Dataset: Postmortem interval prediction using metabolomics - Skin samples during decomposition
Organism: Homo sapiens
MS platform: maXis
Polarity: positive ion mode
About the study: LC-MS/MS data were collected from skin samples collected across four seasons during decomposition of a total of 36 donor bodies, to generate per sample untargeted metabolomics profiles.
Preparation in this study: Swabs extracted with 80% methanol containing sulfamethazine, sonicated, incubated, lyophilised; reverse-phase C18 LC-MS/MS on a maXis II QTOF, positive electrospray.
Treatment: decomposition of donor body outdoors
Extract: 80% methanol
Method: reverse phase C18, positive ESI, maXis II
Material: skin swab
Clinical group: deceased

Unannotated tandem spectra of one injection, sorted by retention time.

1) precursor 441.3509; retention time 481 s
191.180 100
425.335 100
421.289 96
439.320 96
426.335 95
439.390 93
298.213 92
81.067 87
295.230 82
439.289 82
173.134 81
174.132 66
181.078 65
254.214 61
189.167 60
423.403 60
438.319 60
269.231 59
281.237 58
377.285 58
423.314 57
265.233 55
297.262 55
397.351 55
439.349 49
395.322 47
423.366 47
97.103 46

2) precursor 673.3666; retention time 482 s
673.365 100
117.092 20
407.219 10
233.179 10
408.208 8
287.093 8
323.076 8
293.171 7
193.151 6
279.150 6
233.050 6
245.051 6
421.339 6
405.122 6
563.287 6
671.452 6
217.162 6
215.172 6
510.220 6
101.090 5
175.090 5
175.139 5
279.986 5
363.187 5
291.115 5
459.305 5
505.352 5
228.963 5

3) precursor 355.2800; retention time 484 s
355.281 100
353.303 47
353.281 24
161.136 21
167.114 21
331.311 19
331.261 18
157.103 18
279.236 14
251.236 13
201.162 13
246.226 11
163.124 11
280.224 10
88.013 10
284.728 7
254.046 5

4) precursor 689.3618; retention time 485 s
689.363 100
479.254 23
233.178 13
175.128 12
687.487 10
197.003 9
117.088 7
193.134 6
423.205 6
497.276 6
479.215 6
497.230 6
633.315 6
321.131 5
395.194 5
157.121 5
289.095 5
206.141 5
289.190 4
215.018 4
447.294 4
169.014 4
131.080 4
480.255 4
243.023 3
337.841 3
87.041 3
345.151 3

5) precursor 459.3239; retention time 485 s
459.325 100
457.372 17
439.359 8
411.355 7
457.329 6
441.358 4
111.111 3
177.093 3
117.094 3
193.180 3
397.341 3
191.156 3
194.132 3
83.086 2
289.186 2
173.127 2
287.217 2
237.769 2
321.240 2
172.120 2
164.152 2
243.185 2
251.189 2
297.239 2
439.297 2
175.177 2
217.199 2
268.221 2

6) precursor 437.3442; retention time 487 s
95.041 100
177.154 99
254.225 97
165.163 93
435.274 89
170.074 84
95.080 82
171.082 79
435.356 71
161.965 67
391.344 67
420.329 67
435.318 67
243.226 63
396.337 63
421.368 63
185.116 60
421.297 60
422.257 59
348.326 56
363.276 55
180.133 53
401.327 53
267.203 52
418.284 51
419.369 49
217.205 48
244.129 48

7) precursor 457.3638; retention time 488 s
455.354 100
439.347 53
455.252 50
455.395 48
243.244 38
439.318 38
123.121 35
205.193 35
180.091 33
411.347 32
377.326 32
233.152 30
455.316 30
196.997 29
213.161 28
437.327 27
204.178 27
341.269 27
220.181 26
279.238 26
310.245 25
175.145 25
423.319 25
189.120 24
412.357 24
205.152 23
353.283 22
440.382 22

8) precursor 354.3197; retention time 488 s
176.106 100
279.235 84
169.123 83
331.286 77
223.048 75
251.238 64
337.158 48
313.016 44
285.239 37
334.318 24

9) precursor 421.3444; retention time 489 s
421.350 100
95.088 15
159.103 12
164.155 11
209.109 10
125.095 10
123.122 10
203.186 9
202.164 8
180.988 8
419.320 8
177.174 7
193.157 7
229.201 7
243.217 7
300.171 7
189.162 7
203.142 7
208.205 6
217.189 6
294.108 6
339.245 6
119.084 6
199.001 6
325.250 6
365.149 5
191.177 5
349.157 5

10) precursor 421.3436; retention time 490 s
421.341 100
95.081 28
243.205 22
180.978 22
349.186 21
269.228 16
199.143 16
330.289 16
159.115 14
394.832 12
254.196 12
404.365 12
367.182 11
223.076 11
403.323 11
293.087 11
244.051 11
219.092 11
189.168 10
273.235 10
283.214 10
368.188 10
353.281 10
325.254 9
107.085 9
191.141 9
356.299 9
86.959 8

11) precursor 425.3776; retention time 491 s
205.195 100
180.993 98
407.361 95
191.178 81
217.194 80
271.239 72
189.163 62
207.176 50
123.123 49
408.367 46
218.197 44
285.256 44
245.222 41
109.105 38
161.137 36
231.222 36
192.176 34
219.211 32
95.084 32
215.174 32
423.328 32
229.200 28
257.212 27
423.234 27
198.993 27
219.183 26
135.120 26
246.220 26

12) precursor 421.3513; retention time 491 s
180.989 100
199.151 38
228.189 28
141.057 28
293.115 27
265.196 25
297.254 24
311.096 23
323.286 23
180.114 22
238.194 22
269.190 22
245.213 21
358.217 21
227.154 20
419.375 20
139.074 20
121.101 18
135.106 18
283.251 16
169.096 16
326.275 16
279.222 16
419.317 16
219.162 15
311.269 15
251.235 14
296.235 14

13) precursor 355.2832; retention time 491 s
355.283 100
117.078 35
331.291 29
95.017 26
125.136 26
132.091 24
353.296 24
251.154 21
279.216 21
258.886 20
309.235 20
332.320 19
320.319 18
256.220 17
232.121 16
113.077 13
338.195 5

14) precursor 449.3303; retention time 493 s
447.305 100
434.358 57
177.081 46
292.187 37
247.231 34
93.062 33
221.181 32
432.101 22
402.348 20

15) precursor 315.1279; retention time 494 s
149.062 100
150.064 38
106.025 20
105.039 14
159.075 14
313.201 10
281.131 9

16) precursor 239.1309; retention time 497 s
163.075 100
105.028 31
117.074 19
117.088 15
117.060 13
195.139 9

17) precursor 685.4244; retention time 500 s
481.215 100
425.146 70
249.009 68
369.071 60
295.014 57
248.980 54
177.021 43
555.290 31
267.004 28
117.088 27
351.073 26
667.466 26
257.026 23
683.494 23
111.072 21
683.375 21
205.017 21
224.029 19
537.267 19
169.131 19
268.014 19
443.316 19
234.987 18
312.304 18
611.319 18
313.019 18
203.161 17
117.141 17

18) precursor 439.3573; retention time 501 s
421.331 100
189.167 99
219.177 61
123.118 47
177.154 44
437.394 42
437.339 41
233.073 39
269.195 39
149.138 38
206.201 38
406.352 38
174.146 36
182.126 34
203.180 34
257.127 34
267.209 32
380.314 32
217.113 31
257.216 31
163.148 31
215.093 29
109.066 28
188.154 28
243.142 28
200.161 27
377.372 27
175.153 27

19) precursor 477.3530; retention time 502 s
477.350 100
475.410 8
159.116 8
459.357 7
249.215 7
293.250 6
325.325 6
475.349 6
207.114 6
289.179 6
475.284 6
224.138 6
228.195 6
191.093 6
215.012 5
406.333 4
474.335 4
301.288 4
455.346 4
373.184 4
239.132 3
408.692 2
310.267 2

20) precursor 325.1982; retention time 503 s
325.198 100
177.165 18
233.223 16
185.155 11
85.107 10
173.065 9
323.296 9
214.149 8
213.164 7
267.269 7
270.249 7
227.213 6
265.121 6
129.029 6
307.198 6
201.122 5
323.322 5
251.218 5
259.953 5
86.061 5
241.216 4
251.239 4
241.198 4
269.240 2

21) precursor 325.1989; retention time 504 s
136.997 100
185.125 69
270.281 63
186.218 59
307.174 49
269.220 42
309.260 36
323.322 36
269.138 33
193.062 28
214.077 23

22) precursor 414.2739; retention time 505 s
395.363 100
414.271 51
161.134 35
396.375 30
189.010 23
412.373 21
173.132 21
262.263 21
301.150 20
261.263 20
159.115 18
177.124 16
191.146 16
247.247 16
201.171 15
241.196 13
178.126 13
173.106 12
227.151 12
107.089 12
255.206 12
171.000 12
255.183 12
185.131 11
187.155 10
156.092 10
213.178 10
203.185 9

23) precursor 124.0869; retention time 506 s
124.088 100
124.068 17
123.050 14
124.144 6

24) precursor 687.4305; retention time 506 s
315.034 100
297.023 92
427.156 68
613.362 44
225.041 36
371.100 28
614.351 28
223.021 26
295.011 24
483.213 23
298.027 23
481.219 22
248.998 21
428.166 19
251.017 18
537.277 18
369.086 18
484.225 18
221.007 17
611.333 17
177.017 16
207.029 15
179.032 15
316.041 14
425.135 14
175.133 13
313.003 13
269.031 13

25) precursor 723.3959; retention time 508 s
723.393 100
667.325 13
611.274 10
537.190 6
521.279 4
465.210 4
668.336 4
721.419 4
555.211 4
481.123 3
337.166 3
667.266 3
593.250 3
421.223 3
499.134 3
237.109 2
522.279 2
721.488 2
500.137 2
593.145 2
425.068 2
721.540 2
612.274 2
669.344 2
565.268 2
189.112 2
720.562 2
437.195 1

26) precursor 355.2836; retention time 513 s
355.283 100
300.250 13
353.201 12
353.364 11
335.232 9
337.246 7
302.299 5

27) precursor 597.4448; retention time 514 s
423.358 100
424.357 46
243.119 17
163.120 17
299.246 17
190.170 16
339.189 16
423.242 15
425.380 15
281.135 15
423.297 15
595.416 15
191.119 14
327.283 14
397.325 13
161.063 13
226.157 12
337.100 12
285.216 12
205.118 11
337.071 11
579.529 11
337.195 11
407.370 11
399.268 11
405.338 11
426.402 11
241.171 10

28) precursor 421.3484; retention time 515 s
180.989 100
198.999 45
293.256 31
419.419 31
419.359 31
404.351 30
271.244 29
217.134 28
191.179 27
109.103 27
149.095 27
237.057 27
163.130 26
199.153 26
193.172 26
303.275 26
177.158 25
229.154 25
316.266 25
349.153 25
187.147 23
203.116 23
173.129 23
377.317 23
161.101 22
217.105 22
280.215 22
349.202 21

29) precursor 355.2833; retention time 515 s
321.121 100
139.152 96
203.107 96
186.143 89
297.262 87
317.224 84
111.111 74
177.094 64
331.889 53
353.293 53
353.232 29

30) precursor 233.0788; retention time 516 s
233.079 100
76.274 3

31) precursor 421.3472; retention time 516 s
217.155 100
180.994 69
203.146 61
349.191 47
217.129 44
237.059 42
269.231 41
225.154 39
105.068 37
107.086 36
177.158 35
133.085 35
293.116 34
239.153 33
97.104 32
214.175 31
375.349 29
164.137 28
307.239 28
385.196 28
180.975 27
259.143 27
164.153 26
204.188 26
419.329 26
137.090 26
203.173 26
311.239 25

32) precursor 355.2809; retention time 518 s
355.285 100
215.178 22
353.312 21
353.281 16
337.345 16
241.152 16
329.229 15
353.242 15
125.141 14
187.154 14
236.130 14
283.236 14
180.107 13
339.334 11
353.097 11
336.236 10
246.193 10
139.098 9

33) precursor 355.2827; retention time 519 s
355.280 100
109.094 18
243.212 16
199.141 12
335.266 11
123.122 11
151.071 10
123.022 8
299.233 8
269.194 8
353.222 8
339.321 7
353.257 7
75.020 6
276.286 4

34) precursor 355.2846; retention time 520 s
355.281 100
353.240 20
158.152 14
338.273 10
183.123 8
352.394 5
94.956 4

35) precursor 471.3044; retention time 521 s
469.373 100
161.140 75
173.101 60
213.144 57
181.088 54
396.298 52
261.113 48
201.152 43
180.987 42
192.248 41
456.386 40
454.367 38
255.170 37
175.137 29
468.345 29
423.368 25
383.977 17
223.786 12

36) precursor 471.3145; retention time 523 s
471.312 100
215.104 34
432.393 26
167.095 25
413.363 23
469.400 20
165.174 19
311.239 19
469.359 19
275.279 19
217.191 18
283.165 18
468.348 18
340.266 18
283.257 15
411.343 14
337.341 13
431.386 13
433.405 13
80.948 11
429.135 11
370.978 8
184.151 7

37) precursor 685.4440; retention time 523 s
685.438 100
175.131 21
115.075 18
117.095 14
157.122 10
349.230 9
233.178 9
261.037 8
173.111 8
683.497 8
261.140 7
432.279 7
161.098 6
665.448 6
683.451 6
669.597 6
261.104 6
683.546 6
247.157 6
177.151 6
403.233 6
264.257 5
367.151 5
440.125 5
118.092 5
508.400 5
192.131 5
233.154 5

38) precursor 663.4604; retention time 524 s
663.458 100
495.263 67
439.206 44
551.337 34
327.079 27
383.147 25
607.381 24
552.321 23
251.048 17
496.256 17
608.388 17
607.329 15
551.253 10
384.136 10
440.205 9
495.158 8
307.110 7
359.227 7
497.274 7
423.366 6
179.088 6
661.393 6
609.378 6
163.076 6
328.084 6
553.313 6
318.304 5
661.471 5

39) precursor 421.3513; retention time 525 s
180.991 100
217.163 69
419.329 35
293.105 32
173.133 31
237.056 25
93.060 24
311.118 23
231.171 22
124.117 20
247.176 20
349.178 19
199.122 18
246.230 17
127.157 17
150.100 17
162.949 17
218.160 16
162.985 15
109.102 14
175.096 14
257.190 14
367.184 13
273.231 13
403.371 13
245.195 12
337.276 12
111.119 12

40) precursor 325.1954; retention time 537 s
212.069 100
211.069 80
213.089 76
243.160 72
261.892 68
167.083 48

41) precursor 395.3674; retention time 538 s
395.369 100
145.098 44
133.104 26
241.197 23
257.222 19
81.072 17
235.236 17
213.165 16
159.123 16
181.154 15
187.151 15
269.236 14
188.131 14
393.216 14
377.335 13
297.279 13
151.103 12
157.105 12
270.232 12
251.134 12
188.152 11
337.110 11
95.082 11
329.327 11
133.053 11
315.246 11
359.231 11
359.117 10

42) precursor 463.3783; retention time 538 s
445.376 100
179.115 89
179.071 73
417.357 73
446.377 71
449.404 49
447.395 47
365.341 43
177.093 42
227.023 42
141.087 41
382.310 41
403.353 35
237.141 35
418.372 35
446.335 35
215.185 34
361.125 33
461.354 27
461.225 25
177.160 21
320.243 17
404.336 10

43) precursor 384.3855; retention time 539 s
97.102 100
191.124 70
243.175 67
112.122 66
368.330 66
100.081 63
287.274 61
310.350 61
234.241 55
173.090 46
339.369 45
338.359 20

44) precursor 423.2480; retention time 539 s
180.988 100
349.177 57
421.316 57
182.001 39
311.136 39
367.175 28
421.223 25
293.116 23
95.088 22
177.115 21
197.111 20
133.101 19
164.979 19
321.276 19
312.121 18
403.417 18
137.129 17
323.132 17
143.111 17
163.147 17
184.208 17
230.157 17
180.938 16
198.993 16
203.179 16
253.187 15
297.269 14
367.345 14

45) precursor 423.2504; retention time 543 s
180.989 100
423.245 51
293.113 42
367.191 41
349.178 32
237.058 29
407.368 25
367.162 23
293.010 17
113.095 16
162.979 16
193.181 15
217.161 15
221.179 15
310.233 15
421.334 15
95.079 15
111.120 15
363.187 15
255.066 14
272.204 14
181.990 14
317.228 13
365.276 13
245.225 13
182.994 13
407.304 12
256.203 12

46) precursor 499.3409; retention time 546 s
499.340 100
356.294 9
132.860 9
197.138 8
343.226 8
215.107 8
385.365 7
223.125 6
270.236 6
243.102 4
497.405 4
377.149 3
403.321 3

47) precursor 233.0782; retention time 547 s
233.080 100
121.950 6

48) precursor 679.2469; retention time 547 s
365.135 100
337.103 49
366.140 28
365.039 11
366.100 10
339.070 9
338.102 9
439.217 8
643.422 8
229.136 6
258.039 6
677.572 6
341.224 6
209.085 6
285.242 6
260.807 6
111.045 6
357.194 5
367.140 5
422.375 5
261.186 5
447.298 5
233.180 5
366.074 5
495.256 5
501.434 5
676.460 5
198.127 5

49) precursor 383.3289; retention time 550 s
383.334 100
248.255 20
247.245 20
150.105 19
123.123 18
213.119 18
163.101 16
121.095 14
271.192 11
218.151 11
226.178 11
381.247 11
161.052 10
297.256 10
161.091 10
181.088 10
181.155 10
381.327 10
133.088 10
289.168 9
127.156 9
227.097 8
287.201 8
197.190 8
381.357 8
363.240 7
325.293 7
321.326 7

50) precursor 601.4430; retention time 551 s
411.359 100
317.176 71
412.361 27
317.136 13
318.175 10
139.078 9
317.893 8
149.134 8
413.371 8
319.172 8
125.083 8
365.135 7
173.134 7
413.331 6
317.239 6
412.317 6
279.197 6
599.447 6
194.975 6
317.065 6
598.477 5
277.141 5
366.108 5
598.852 5
262.222 5
233.200 5
427.395 5
586.516 5

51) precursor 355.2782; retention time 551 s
355.280 100
222.052 33
353.181 23
257.217 22
353.365 15
338.321 11
